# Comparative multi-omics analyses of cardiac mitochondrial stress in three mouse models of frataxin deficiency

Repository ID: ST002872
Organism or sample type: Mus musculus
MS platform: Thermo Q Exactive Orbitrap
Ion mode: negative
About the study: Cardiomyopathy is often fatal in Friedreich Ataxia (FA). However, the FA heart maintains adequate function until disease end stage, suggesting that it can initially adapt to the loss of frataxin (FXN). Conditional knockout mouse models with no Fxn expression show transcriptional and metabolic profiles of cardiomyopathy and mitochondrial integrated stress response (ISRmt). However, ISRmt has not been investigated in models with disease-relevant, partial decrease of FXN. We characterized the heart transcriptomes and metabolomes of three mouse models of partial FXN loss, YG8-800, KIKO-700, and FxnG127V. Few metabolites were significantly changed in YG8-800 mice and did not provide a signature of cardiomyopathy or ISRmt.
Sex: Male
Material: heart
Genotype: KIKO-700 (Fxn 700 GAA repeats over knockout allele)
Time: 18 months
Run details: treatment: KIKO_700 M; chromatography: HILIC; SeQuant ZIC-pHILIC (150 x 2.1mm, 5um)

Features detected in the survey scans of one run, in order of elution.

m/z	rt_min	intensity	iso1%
196.986	10.83	3.3e4	-
74.027	10.83	2.9e4	-
112.023	10.83	2.4e4	-
135.895	10.85	1.4e5	-
211.001	10.85	1.4e5	-
311.038	10.85	1.4e5	-
300.040	10.85	1.2e5	-
72.993	10.85	1.1e5	-
662.603	10.85	9.1e4	-
169.020	10.85	7.2e4	-
993.654	10.85	6.6e4	96
132.043	10.85	6.4e4	-
215.033	10.85	6.2e4	-
423.050	10.85	4.9e4	-
206.030	10.85	4.7e4	-
183.006	10.85	3.9e4	-
188.093	10.85	3.8e4	-
116.046	10.85	3.8e4	-
260.089	10.85	3.6e4	-
244.023	10.85	3.5e4	-
152.936	10.85	3.5e4	-
77.567	10.85	3.2e4	-
154.993	10.85	3.2e4	-
89.028	10.85	2.8e4	-
187.072	10.85	2.2e4	-
192.030	10.85	2.1e4	-
229.083	10.87	1.3e5	-
275.054	10.87	1.3e5	-
331.072	10.87	1.2e5	-
142.998	10.87	1.1e5	-
226.012	10.87	1.1e5	-
348.087	10.87	1.0e5	-
95.025	10.87	1.0e5	-
237.124	10.87	9.4e4	-
162.041	10.87	7.1e4	-
132.868	10.87	6.5e4	-
127.999	10.87	6.3e4	-
103.004	10.87	6.2e4	-
168.836	10.87	5.3e4	-
156.043	10.87	4.9e4	-
302.066	10.87	4.9e4	-
130.062	10.87	4.9e4	-
154.026	10.87	4.7e4	-
170.911	10.87	3.9e4	-
286.912	10.87	3.8e4	-
282.065	10.87	3.7e4	-
116.983	10.87	3.5e4	-
542.058	10.87	3.4e4	-
89.047	10.87	3.4e4	-
304.062	10.87	2.9e4	-
83.014	10.87	2.8e4	-
224.988	10.87	2.7e4	-
299.025	10.87	2.4e4	-
177.032	10.87	2.3e4	-
154.869	10.89	1.3e5	-
161.057	10.89	1.1e5	-
209.934	10.89	9.6e4	-
116.972	10.89	8.0e4	-
252.884	10.89	7.7e4	-
170.046	10.89	7.3e4	-
132.900	10.89	7.2e4	-
88.988	10.89	7.1e4	-
176.056	10.89	7.0e4	-
128.030	10.89	6.5e4	-
137.892	10.89	5.1e4	-
174.041	10.89	5.0e4	-
149.024	10.89	4.4e4	-
172.958	10.89	3.8e4	-
228.009	10.89	3.8e4	-
151.026	10.89	3.8e4	-
112.988	10.89	3.6e4	-
172.001	10.89	3.4e4	-
169.098	10.89	3.3e4	-
121.040	10.89	3.0e4	-
189.077	10.89	2.8e4	-
154.934	10.89	2.8e4	-
160.061	10.89	2.6e4	-
148.040	10.89	2.6e4	-
137.987	10.91	1.4e5	-
132.954	10.91	1.1e5	-
94.990	10.91	9.5e4	-
254.882	10.91	8.5e4	-
148.061	10.91	8.4e4	-
170.833	10.91	7.6e4	-
204.015	10.91	6.8e4	-
344.146	10.91	4.8e4	-
160.025	10.91	4.3e4	-
273.101	10.91	4.2e4	-
211.931	10.91	4.0e4	-
132.946	10.91	3.9e4	-
877.157	10.91	3.7e4	-
556.165	10.91	3.4e4	-
144.006	10.91	3.3e4	-
243.099	10.91	3.3e4	-
137.940	10.91	2.6e4	-
118.041	10.91	1.8e4	-
94.925	10.93	1.2e5	-
163.025	10.93	1.1e5	-
321.130	10.93	1.1e5	-
231.099	10.93	1.0e5	-
